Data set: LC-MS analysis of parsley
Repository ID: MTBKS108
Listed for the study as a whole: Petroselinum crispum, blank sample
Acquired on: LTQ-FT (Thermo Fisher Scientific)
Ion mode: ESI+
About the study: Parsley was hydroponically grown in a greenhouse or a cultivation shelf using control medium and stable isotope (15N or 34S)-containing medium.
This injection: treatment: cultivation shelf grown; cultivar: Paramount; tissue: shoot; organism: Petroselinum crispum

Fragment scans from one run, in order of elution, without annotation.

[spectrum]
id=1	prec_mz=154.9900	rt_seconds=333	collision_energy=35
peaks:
113.8547 100.0

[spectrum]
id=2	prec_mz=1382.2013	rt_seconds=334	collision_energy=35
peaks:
1343.1038 34.2, 1183.0535 100.0

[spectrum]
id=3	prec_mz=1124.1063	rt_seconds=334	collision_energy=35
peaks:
1102.5391 100.0, 1034.2549 7.2, 993.1543 47.6, 991.8115 17.3

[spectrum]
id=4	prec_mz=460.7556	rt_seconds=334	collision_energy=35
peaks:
443.2864 9.1, 442.3111 4.2, 440.0293 4.4, 433.1070 4.8, 419.9577 21.6, 419.1604 100.0, 415.7104 2.8, 415.0194 3.3, 414.1299 5.0, 401.2086 2.1
398.8915 2.8, 354.4329 2.2, 332.1089 2.1, 283.1965 4.3, 250.2866 2.7, 209.0576 3.2, 206.9317 6.3, 193.1217 6.4

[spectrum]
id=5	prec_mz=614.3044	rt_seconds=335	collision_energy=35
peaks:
596.3878 100.0, 595.7023 32.1, 594.1228 58.6, 587.8470 22.4, 583.8310 78.5, 578.4890 26.1, 533.9617 18.6, 531.6824 38.6, 503.2736 57.3, 493.2300 23.0
490.8458 36.3, 458.0189 22.2, 374.1141 10.5, 356.3882 22.4, 351.3745 42.5, 331.0214 39.4, 329.2975 14.7, 186.0849 16.0

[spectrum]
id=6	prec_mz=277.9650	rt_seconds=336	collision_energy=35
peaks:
267.0389 4.0, 260.0353 62.6, 259.1987 40.7, 257.3085 3.1, 254.9415 7.2, 249.8935 7.5, 245.9560 2.7, 244.9836 3.4, 241.2256 2.9, 237.0302 83.8
235.1948 100.0, 233.1435 2.6, 232.0848 5.7, 230.9744 4.1, 221.2505 17.5, 209.0624 3.5, 203.1537 4.4, 176.8073 2.9

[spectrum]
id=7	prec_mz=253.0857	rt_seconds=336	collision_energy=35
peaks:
240.0284 6.6, 239.2081 5.7, 238.0171 29.7, 235.0427 100.0, 225.1113 38.3, 216.9892 17.7, 211.9575 43.0, 211.2414 10.1, 206.9425 24.6, 197.1358 28.9
195.0917 17.0, 182.1270 6.2, 179.1801 5.5, 159.0010 5.7, 156.8262 5.5, 152.0707 5.6, 150.9817 80.7, 103.0338 7.6

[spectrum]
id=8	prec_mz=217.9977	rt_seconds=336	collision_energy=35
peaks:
203.0677 6.6, 202.0952 11.5, 200.0667 70.9, 197.0897 3.0, 194.9373 12.2, 189.7867 6.6, 178.8918 2.5, 176.8888 100.0, 174.9335 5.4, 173.9930 8.1
172.0524 35.5, 171.2129 4.9, 159.1219 2.6

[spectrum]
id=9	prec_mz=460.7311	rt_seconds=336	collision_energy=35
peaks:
442.4199 13.1, 439.0822 3.3, 437.7112 3.4, 436.0324 5.8, 434.0340 5.9, 425.3336 14.1, 419.8421 7.7, 419.1578 100.0, 418.5146 10.1, 417.7051 4.4
415.0111 6.4, 414.1284 6.0, 404.3871 4.4, 387.2669 7.1, 340.1727 2.5, 309.1301 7.5, 304.0372 2.9, 192.9197 8.3

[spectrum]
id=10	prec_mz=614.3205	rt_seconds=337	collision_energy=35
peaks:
601.3854 33.3, 596.2156 42.4, 595.2123 23.9, 593.6353 48.7, 572.7278 90.0, 570.0522 39.4, 568.6342 47.4, 543.6196 55.3, 541.7503 43.7, 539.6855 61.9
534.6337 100.0, 496.8052 51.1, 488.7218 59.9, 479.0652 22.1, 465.5566 60.6, 454.2684 42.6, 375.1759 43.3, 227.1356 34.6

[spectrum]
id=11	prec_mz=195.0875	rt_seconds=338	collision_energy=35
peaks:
177.1292 13.0, 167.1408 3.2, 163.1273 3.1, 153.9223 9.2, 151.8995 2.2, 151.1038 5.3, 149.0704 3.8, 138.0962 100.0, 133.1002 4.5, 88.9718 6.6

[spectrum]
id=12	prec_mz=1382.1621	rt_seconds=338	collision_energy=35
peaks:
1226.3086 100.0

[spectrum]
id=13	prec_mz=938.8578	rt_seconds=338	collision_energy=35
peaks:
923.7359 72.9, 920.5681 100.0, 895.3980 9.0, 892.0861 11.3, 435.0549 27.1, 417.1333 81.6

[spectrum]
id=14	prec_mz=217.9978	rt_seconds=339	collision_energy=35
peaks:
209.0234 5.6, 202.1463 4.9, 200.0396 100.0, 197.0775 6.4, 194.8196 5.0, 190.1642 3.1, 189.1966 3.7, 176.9664 96.0, 175.1528 4.9, 173.9431 12.7
173.2260 4.0, 172.1079 13.7, 161.0304 3.6

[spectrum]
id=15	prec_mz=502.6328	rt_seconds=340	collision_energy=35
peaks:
488.9197 23.2, 485.4694 11.1, 484.7874 100.0, 483.1111 15.0, 482.1787 39.9, 480.5389 12.4, 461.7842 70.7, 456.0578 71.5, 438.1543 8.6, 432.7890 19.9
431.7144 35.2, 428.2410 10.8, 418.2497 24.4, 414.3434 8.1, 316.1953 13.4, 312.0253 9.7, 281.1031 11.3, 277.1428 10.2

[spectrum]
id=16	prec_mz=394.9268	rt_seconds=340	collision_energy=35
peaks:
385.8378 18.6, 382.8154 23.9, 377.0114 100.0, 373.4541 56.3, 357.3604 15.2, 354.0546 34.9, 353.3499 32.7, 351.9819 23.1, 348.9669 32.8, 348.0030 25.4
339.1820 76.2, 293.1721 16.6, 289.2917 17.6, 283.1936 34.4, 278.0959 25.1, 265.1094 17.1, 260.0262 17.5, 185.0586 20.4

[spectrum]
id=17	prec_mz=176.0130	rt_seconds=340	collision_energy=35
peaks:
157.9891 100.0, 152.9227 4.9, 148.0090 25.2, 147.0403 6.6, 134.9451 28.2, 133.1462 3.5, 130.0333 23.3

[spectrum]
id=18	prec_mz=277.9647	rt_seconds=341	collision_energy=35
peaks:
261.0568 2.2, 259.9815 38.3, 259.0453 14.5, 250.2153 6.1, 249.2876 5.3, 237.0862 64.8, 235.2580 100.0, 232.0877 5.4, 231.0934 10.3, 220.9836 2.8
205.9535 2.5, 204.1533 3.4, 195.0383 5.5, 191.1550 4.7, 172.1547 2.6, 165.1192 2.0, 160.1731 2.7, 158.8833 2.1

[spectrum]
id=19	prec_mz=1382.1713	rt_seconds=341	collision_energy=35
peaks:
506.3519 100.0

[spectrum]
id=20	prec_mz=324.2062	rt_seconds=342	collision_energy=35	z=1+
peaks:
268.1733 100.0, 212.0881 3.5

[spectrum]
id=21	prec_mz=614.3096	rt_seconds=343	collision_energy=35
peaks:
608.5142 28.2, 598.8051 100.0, 597.1006 90.8, 596.0623 29.1, 569.9101 29.9, 568.0262 34.5, 564.5375 12.1, 542.7235 64.2, 530.2531 12.1, 529.3826 65.2
528.2089 18.8, 521.5773 13.4, 511.5131 38.6, 491.4744 47.2, 469.9762 60.7, 373.2524 41.3, 280.1862 49.6, 231.1386 17.4

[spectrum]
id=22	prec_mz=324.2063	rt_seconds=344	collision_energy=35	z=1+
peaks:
268.1607 100.0, 212.0939 3.3

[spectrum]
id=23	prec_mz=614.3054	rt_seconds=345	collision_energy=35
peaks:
610.9569 31.6, 597.6482 100.0, 596.5170 41.5, 595.8441 82.6, 589.9449 37.5, 583.7128 56.6, 577.9050 28.5, 563.8471 88.7, 558.4520 29.3, 542.2050 47.1
539.4881 51.6, 525.6883 55.0, 473.0413 30.3, 401.2100 49.8, 371.1480 37.5, 360.9608 24.9, 298.1331 54.2, 209.2567 33.1

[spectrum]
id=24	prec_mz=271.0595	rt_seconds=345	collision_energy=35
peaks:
252.9419 100.0, 244.9577 8.3, 243.1755 19.8, 230.0761 41.9, 229.2214 56.2, 225.1585 27.4, 215.2212 21.1, 212.2491 12.5, 211.1277 25.2, 203.0726 90.5
164.9689 8.2, 162.9924 8.6, 155.0876 9.0, 154.0947 12.1, 152.9038 68.1, 129.0322 8.2, 121.0683 10.6, 108.9248 12.7

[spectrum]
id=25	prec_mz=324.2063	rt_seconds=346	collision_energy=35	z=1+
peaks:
268.1486 100.0, 212.1862 3.3

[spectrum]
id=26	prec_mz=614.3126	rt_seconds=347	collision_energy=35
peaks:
605.1922 53.3, 598.5902 54.0, 579.1019 20.4, 572.6440 82.7, 570.8146 29.5, 558.6829 75.3, 534.4792 30.8, 521.2899 100.0, 518.1365 31.1, 515.1049 23.8
503.3821 35.1, 486.2372 27.1, 424.4119 17.0, 396.0911 56.1, 386.8043 19.4, 350.3476 61.0, 235.0004 52.0, 205.0967 22.1

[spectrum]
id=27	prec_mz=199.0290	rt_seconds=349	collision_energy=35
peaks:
181.1800 5.4, 163.1925 3.0, 157.8883 100.0, 128.1370 4.6, 125.0771 3.0, 121.0576 10.2, 114.1141 3.0, 110.9214 11.6, 106.9641 9.4, 100.0344 3.5
97.0835 15.9, 94.9552 6.2, 92.9860 5.7, 83.0876 13.6, 81.0342 6.9, 78.9234 3.9, 72.0765 4.9, 69.0032 8.4

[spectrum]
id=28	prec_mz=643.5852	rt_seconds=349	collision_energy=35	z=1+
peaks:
643.5779 65.5, 635.1658 84.6, 627.0408 50.8, 625.9525 26.0, 621.6854 100.0, 620.1694 91.1, 618.8290 15.8, 617.9018 39.0, 615.9127 33.4, 601.8947 30.0
597.7153 66.1, 597.0169 29.8, 558.7631 80.5, 555.1562 32.7, 497.0667 33.7, 485.3284 13.9, 430.0040 36.6, 363.3962 18.1

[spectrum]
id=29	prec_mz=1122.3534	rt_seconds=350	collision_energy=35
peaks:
1101.9456 2.0, 991.2297 20.1, 990.0588 100.0, 970.1904 3.6, 891.5188 4.1, 890.9105 4.9, 890.0186 33.5, 879.1613 8.5, 878.0629 30.4, 858.1918 2.7
790.0464 7.6, 779.1697 7.4, 778.1863 31.0, 767.3461 2.6, 758.1151 5.5, 677.8960 2.7, 552.0553 2.7, 402.7773 3.1

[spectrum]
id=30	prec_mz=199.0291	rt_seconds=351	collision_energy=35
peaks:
181.1413 5.1, 180.1911 5.1, 163.0470 3.9, 157.9820 100.0, 128.0749 6.1, 121.1175 12.6, 114.0785 6.6, 110.9962 15.1, 107.0143 11.5, 100.0374 8.4
97.0849 21.0, 95.0386 7.5, 92.9962 9.8, 83.0639 20.3, 80.9379 8.6, 79.0323 5.3, 72.0378 4.2, 69.0356 10.7

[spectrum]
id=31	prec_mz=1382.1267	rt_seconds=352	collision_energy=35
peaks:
1364.4976 100.0, 1299.1313 88.8

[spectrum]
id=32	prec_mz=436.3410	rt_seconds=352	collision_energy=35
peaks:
427.7845 2.4, 418.0133 15.5, 416.0582 6.0, 413.0661 2.2, 408.3336 8.4, 396.0454 2.4, 395.0007 7.2, 391.2255 100.0, 390.4312 44.7, 387.9738 2.5
279.0816 6.2, 261.2087 2.3, 260.0970 3.3, 224.1900 2.2, 167.1595 4.2, 148.8833 4.0

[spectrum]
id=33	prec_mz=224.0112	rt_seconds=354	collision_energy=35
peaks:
209.9639 4.2, 208.0807 9.6, 207.1092 23.0, 206.1646 6.7, 202.9977 3.0, 200.8687 8.1, 195.0342 6.9, 182.8556 100.0, 179.9244 3.3, 177.0408 2.9
164.1786 2.8, 152.9444 8.6, 152.0305 2.7

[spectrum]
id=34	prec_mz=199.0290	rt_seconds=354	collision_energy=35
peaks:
181.0688 4.9, 157.9032 100.0, 128.1655 4.3, 125.0972 4.2, 120.9773 8.7, 114.0516 4.6, 111.0309 12.1, 109.1027 3.3, 107.0373 10.2, 99.9918 6.1
96.9794 15.1, 94.9733 6.8, 92.9986 5.4, 85.9639 4.1, 82.9549 14.7, 80.9279 10.4, 79.0636 3.1, 69.0488 9.5

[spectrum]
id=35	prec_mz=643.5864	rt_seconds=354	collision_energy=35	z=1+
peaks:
638.7504 100.0, 625.3951 66.8, 616.0743 57.8, 605.0134 20.3, 581.8815 11.0, 563.9935 39.0, 562.7830 17.1, 515.2770 28.4, 510.0518 15.1, 439.6718 63.4

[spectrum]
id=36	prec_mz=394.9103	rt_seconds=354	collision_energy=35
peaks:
382.8118 71.7, 376.9774 48.8, 376.0834 42.7, 374.1230 100.0, 371.1060 22.4, 357.9385 17.4, 354.0705 77.7, 352.0688 21.0, 351.3122 34.7, 339.1017 64.0
333.9953 12.0, 324.6629 15.5, 311.0076 17.5, 307.2153 23.8, 305.2838 36.1, 293.1576 25.4, 149.1426 13.8, 145.1633 14.9

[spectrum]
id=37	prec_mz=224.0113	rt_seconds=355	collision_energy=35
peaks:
209.1714 3.4, 208.0937 5.3, 207.1463 24.2, 206.1271 5.0, 205.0523 3.7, 203.1652 3.9, 195.0610 6.3, 182.8889 100.0, 181.0647 2.2, 180.0748 2.4
153.0891 3.9, 152.0142 4.3, 146.9722 2.2

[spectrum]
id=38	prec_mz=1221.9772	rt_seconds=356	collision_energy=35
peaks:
1091.0764 11.0, 1090.0488 100.0, 991.0798 4.9, 990.1741 59.5, 978.1643 30.8, 970.4845 2.6, 958.2063 5.4, 890.1250 17.9, 879.0863 3.6, 878.1063 17.0
866.0494 2.4, 858.3727 4.5, 778.1134 15.4, 765.8783 2.5, 757.9377 4.5

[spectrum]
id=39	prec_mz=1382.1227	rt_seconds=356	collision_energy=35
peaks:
1336.8022 100.0, 1335.1008 40.9

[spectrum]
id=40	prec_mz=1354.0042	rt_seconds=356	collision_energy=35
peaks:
1292.9268 100.0

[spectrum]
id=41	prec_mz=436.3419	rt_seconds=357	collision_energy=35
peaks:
427.2648 11.1, 422.7711 3.0, 419.3492 4.1, 415.8400 4.9, 407.4557 3.1, 394.9300 21.2, 391.2458 100.0, 365.0934 4.6, 357.0599 2.8, 148.9237 4.9

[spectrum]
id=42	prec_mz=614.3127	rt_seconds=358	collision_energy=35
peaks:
603.2210 23.3, 596.9796 87.1, 595.9327 100.0, 592.8583 67.7, 586.1417 29.9, 575.7044 14.4, 568.1207 72.9, 558.1031 12.4, 554.3423 31.2, 533.7218 10.9
530.1652 21.5, 515.3753 9.9, 443.3903 28.4, 376.1882 32.0, 365.3557 22.5, 337.2667 39.5, 270.2913 36.4, 193.1274 23.9

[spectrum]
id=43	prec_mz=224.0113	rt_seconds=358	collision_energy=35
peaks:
210.1614 2.3, 209.0133 2.3, 208.1913 5.4, 207.0575 16.4, 206.0302 9.4, 205.0999 3.6, 203.0906 4.2, 200.8547 4.6, 195.0254 4.6, 182.9334 100.0
180.0428 3.4, 178.0934 2.4, 153.0224 5.5, 152.0756 3.0

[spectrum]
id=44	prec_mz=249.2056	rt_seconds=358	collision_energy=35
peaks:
231.1128 26.9, 221.0791 7.6, 208.9723 5.4, 207.9000 11.0, 204.8502 3.2, 203.1425 10.7, 193.0622 5.7, 191.1282 3.3, 174.8606 12.7, 173.1149 100.0
158.8361 2.5, 117.0168 16.8, 101.0092 7.0

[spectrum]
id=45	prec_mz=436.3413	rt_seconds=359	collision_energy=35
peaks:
419.3140 2.5, 418.1982 7.2, 417.4951 4.3, 412.8661 3.0, 406.2857 2.2, 395.4419 3.7, 394.8028 6.0, 391.0616 100.0, 390.1068 2.4, 373.8309 3.3
289.7620 2.6, 148.9871 2.9

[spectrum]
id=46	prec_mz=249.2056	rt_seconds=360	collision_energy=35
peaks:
231.0885 30.7, 221.0465 6.2, 208.9771 2.4, 207.9230 12.7, 202.9919 9.6, 193.0486 3.8, 191.1997 2.4, 175.0857 11.2, 174.1208 2.5, 172.9777 100.0
159.1121 3.1, 117.0247 8.5, 114.9670 28.2, 100.9512 3.5

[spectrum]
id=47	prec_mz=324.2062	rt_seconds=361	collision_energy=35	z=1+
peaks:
307.0314 3.3, 269.2455 100.0, 268.1748 38.4, 213.2375 2.3, 212.0298 2.3

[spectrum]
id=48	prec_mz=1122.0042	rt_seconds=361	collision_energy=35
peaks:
1098.7855 2.1, 991.2058 18.4, 990.1345 100.0, 971.3500 3.4, 890.9142 3.1, 890.1266 28.6, 879.1522 2.7, 878.1409 22.6, 790.0961 8.7, 778.0682 13.4
767.3034 2.8, 766.2408 4.4, 758.0768 2.1, 666.2338 10.6

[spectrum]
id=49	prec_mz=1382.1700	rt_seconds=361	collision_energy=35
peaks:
1369.0222 100.0, 1302.8892 77.2

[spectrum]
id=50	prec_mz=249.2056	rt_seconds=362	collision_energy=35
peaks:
231.1354 25.9, 221.0901 4.7, 208.9767 6.8, 208.0741 14.8, 205.0539 3.6, 203.0399 13.9, 193.1716 6.0, 191.0154 3.1, 174.9781 9.9, 173.0211 100.0
158.8749 2.5, 117.1229 7.7, 114.9358 38.7, 100.9464 5.7

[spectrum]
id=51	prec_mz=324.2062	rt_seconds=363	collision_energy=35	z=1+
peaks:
307.1380 2.1, 269.1649 100.0, 268.1592 46.4, 213.1450 2.9, 212.0407 2.3

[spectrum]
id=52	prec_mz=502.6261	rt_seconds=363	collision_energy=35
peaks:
485.2054 100.0, 484.0296 54.0, 482.2362 34.0, 480.2182 51.0, 470.8806 14.0, 456.7719 21.2, 446.7233 16.5, 440.8759 11.6, 439.8594 7.7, 428.2760 23.5

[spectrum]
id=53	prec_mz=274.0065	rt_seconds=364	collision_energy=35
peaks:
257.1552 3.5, 256.1485 43.1, 250.8648 12.3, 246.2894 15.9, 244.9218 16.7, 243.1667 6.6, 232.9447 100.0, 232.1827 22.8, 231.2680 9.4, 230.0449 6.2
229.1927 13.1, 228.1555 13.3, 215.2182 13.3, 189.2194 4.3, 184.9812 4.8, 147.1221 5.7, 123.0841 4.6, 107.1005 5.0

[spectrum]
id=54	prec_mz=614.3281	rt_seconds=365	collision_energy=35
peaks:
606.2322 62.9, 604.9564 29.6, 596.6186 100.0, 595.7849 63.9, 589.6199 8.4, 588.4267 44.3, 585.8625 54.4, 578.4656 33.9, 577.6151 13.1, 569.0251 19.7
555.6711 17.3, 551.7098 21.8, 541.1922 27.9, 503.7513 27.4, 499.7897 8.8, 474.4437 17.2, 355.4348 10.7, 308.2134 15.0

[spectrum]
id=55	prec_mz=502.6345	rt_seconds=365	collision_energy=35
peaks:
485.4126 42.2, 477.8207 92.0, 474.0893 34.5, 466.6924 40.7, 462.9124 76.1, 460.9101 83.7, 458.9060 58.6, 457.5100 69.3, 455.8399 22.4, 446.8674 65.7
444.4304 37.0, 428.2907 84.4, 415.9977 100.0, 410.2980 58.5, 406.2042 39.7, 360.9697 22.0, 352.4115 48.0, 256.2129 73.9

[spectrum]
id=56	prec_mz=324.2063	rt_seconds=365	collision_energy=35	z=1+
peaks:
307.0120 4.4, 269.1648 100.0, 268.1683 62.2, 213.1989 3.2

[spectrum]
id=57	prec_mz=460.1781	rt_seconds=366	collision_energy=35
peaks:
452.0686 27.8, 450.8536 5.6, 442.1822 15.6, 441.4520 20.8, 434.7430 6.6, 425.3255 5.2, 423.3425 4.5, 419.7770 2.9, 419.1493 100.0, 416.8084 2.7
415.4559 4.8, 414.2960 16.1, 403.2417 10.1, 398.8358 3.2, 385.1807 3.3, 381.1747 2.9, 348.0766 3.5, 132.9902 4.0

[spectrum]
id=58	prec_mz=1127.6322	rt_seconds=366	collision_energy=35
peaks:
1112.0985 73.3, 1082.1078 100.0, 996.0603 65.3

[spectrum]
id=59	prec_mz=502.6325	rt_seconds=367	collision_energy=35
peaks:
489.2995 100.0, 485.1174 59.7, 484.1563 64.0, 481.3971 46.4, 468.7410 24.3, 467.0736 29.7, 460.7867 13.3, 456.1776 24.3, 446.1541 74.1, 427.8050 27.2
409.1075 24.5, 342.1925 25.5, 177.0590 18.4

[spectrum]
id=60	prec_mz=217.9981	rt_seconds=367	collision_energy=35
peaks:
202.9824 2.3, 201.9960 7.8, 201.0674 5.0, 200.0255 68.0, 194.8620 11.3, 189.8770 7.5, 189.1338 2.5, 176.8878 100.0, 174.8956 3.0, 173.9475 13.2
173.0060 5.8, 171.8222 25.3, 160.9923 2.8, 156.1664 2.9

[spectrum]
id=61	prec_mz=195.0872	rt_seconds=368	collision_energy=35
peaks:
176.9496 13.8, 167.0787 3.6, 163.0606 2.0, 153.9010 7.4, 151.0570 6.4, 149.0789 2.5, 139.0637 3.0, 137.9718 100.0, 133.1033 4.3, 110.0145 2.6
89.0576 5.0

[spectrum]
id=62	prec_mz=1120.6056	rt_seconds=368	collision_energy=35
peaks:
1109.9423 23.5, 990.3619 100.0, 890.0480 49.2, 878.1069 82.2, 778.2302 32.0, 666.0690 44.1

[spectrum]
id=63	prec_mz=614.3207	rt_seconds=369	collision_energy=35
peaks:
611.1436 36.7, 606.3538 20.0, 597.2571 74.0, 595.6907 100.0, 589.5656 39.7, 587.1537 38.1, 586.0779 25.3, 580.7408 36.7, 578.7240 48.2, 572.5002 17.4
570.9245 18.1, 567.7000 72.3, 555.9853 13.9, 526.9747 31.8, 521.0031 38.7, 350.2173 28.3, 297.9894 52.0, 286.7335 49.6

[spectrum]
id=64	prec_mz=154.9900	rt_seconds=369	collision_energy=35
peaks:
113.9672 100.0

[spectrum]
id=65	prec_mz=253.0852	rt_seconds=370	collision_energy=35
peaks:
238.2325 7.1, 234.9314 100.0, 233.1066 5.7, 229.8052 11.5, 225.1473 23.2, 217.0267 3.9, 211.8445 36.1, 210.1015 6.5, 209.0714 8.6, 207.0537 8.3
197.1112 18.5, 184.0128 4.3, 178.8732 3.8, 176.7827 7.0, 174.9142 9.7, 173.0919 4.6, 151.0890 35.4, 129.0081 5.9

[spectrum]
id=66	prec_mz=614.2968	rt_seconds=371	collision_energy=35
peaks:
604.5695 48.6, 599.8911 59.7, 597.1591 14.6, 596.2741 10.8, 586.7642 98.5, 584.4634 27.9, 572.6627 100.0, 569.2631 17.2, 567.9326 54.4, 558.1027 15.4
540.6096 13.3, 534.1580 19.0, 523.8102 10.8, 520.9200 22.6, 503.4613 18.7, 367.7180 23.1, 341.1742 28.6, 265.0007 22.6

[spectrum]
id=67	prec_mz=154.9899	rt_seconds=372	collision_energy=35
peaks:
137.0340 100.0, 136.1217 14.4, 130.0906 2.4, 127.0109 38.1, 126.0742 17.7, 124.9297 3.1, 122.8916 3.6, 116.1138 3.4, 112.0158 20.0, 98.8752 14.8
97.9988 11.5, 96.9084 19.9, 95.0439 20.2, 92.8565 17.7, 83.9653 2.4, 82.8904 8.8, 69.0526 2.4

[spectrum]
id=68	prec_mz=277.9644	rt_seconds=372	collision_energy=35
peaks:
268.7401 4.0, 267.1573 2.8, 261.2676 2.3, 260.0150 19.1, 259.1604 12.3, 254.8767 2.3, 251.2401 2.3, 249.9587 13.1, 237.0041 60.4, 236.2874 16.3
235.2511 100.0, 231.9966 5.6, 231.1836 5.9, 218.2057 2.5, 193.0417 2.6, 147.1215 2.3, 145.0758 2.2, 108.9493 2.1

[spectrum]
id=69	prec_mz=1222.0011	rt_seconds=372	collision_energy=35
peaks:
1193.1636 2.5, 1091.1880 11.7, 1090.1649 100.0, 991.2700 6.9, 990.2056 46.5, 989.6030 5.8, 978.2368 16.6, 970.2372 2.4, 891.3311 3.4, 890.1796 14.2
878.1893 19.2, 867.3439 3.7, 866.0217 9.7, 845.9836 5.0, 778.2430 5.4, 666.9827 3.3, 666.2572 4.4, 554.7385 4.7

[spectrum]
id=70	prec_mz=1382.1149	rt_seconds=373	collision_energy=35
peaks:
1239.5726 100.0

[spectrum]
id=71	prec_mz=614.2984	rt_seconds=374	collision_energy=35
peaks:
609.2949 34.7, 596.6535 69.2, 595.8597 46.2, 593.8442 24.9, 591.9850 100.0, 590.2705 36.7, 578.0495 42.3, 572.6649 62.8, 568.6005 14.0, 567.7307 76.3
546.9092 47.1, 539.9089 23.3, 521.6396 55.1, 503.5933 25.7, 490.9352 20.2, 485.7627 20.8, 425.1832 15.6, 359.2432 22.6

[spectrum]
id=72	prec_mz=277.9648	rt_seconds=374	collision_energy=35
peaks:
265.8221 2.9, 259.9464 18.1, 259.2694 13.6, 249.9443 3.2, 241.1125 2.1, 237.0146 43.9, 235.1818 100.0, 234.0747 4.9, 232.9530 6.6, 232.0839 2.5
231.0959 7.5, 207.0273 5.2, 205.9341 2.8, 203.2341 4.2, 195.0604 5.0, 161.1253 3.7

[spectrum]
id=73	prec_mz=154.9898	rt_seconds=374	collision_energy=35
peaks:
113.8387 100.0

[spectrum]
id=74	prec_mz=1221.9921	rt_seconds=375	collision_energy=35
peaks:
1183.4685 4.2, 1091.3267 10.5, 1090.1368 100.0, 990.1965 51.7, 979.1843 5.9, 978.2151 19.0, 970.2943 5.5, 890.1293 18.2, 879.3639 8.1, 878.2015 19.5
867.0792 3.7, 778.0724 17.6, 767.0459 4.0, 766.0215 6.3, 746.0372 3.6, 666.1459 7.4, 554.9944 3.6, 442.0588 5.7
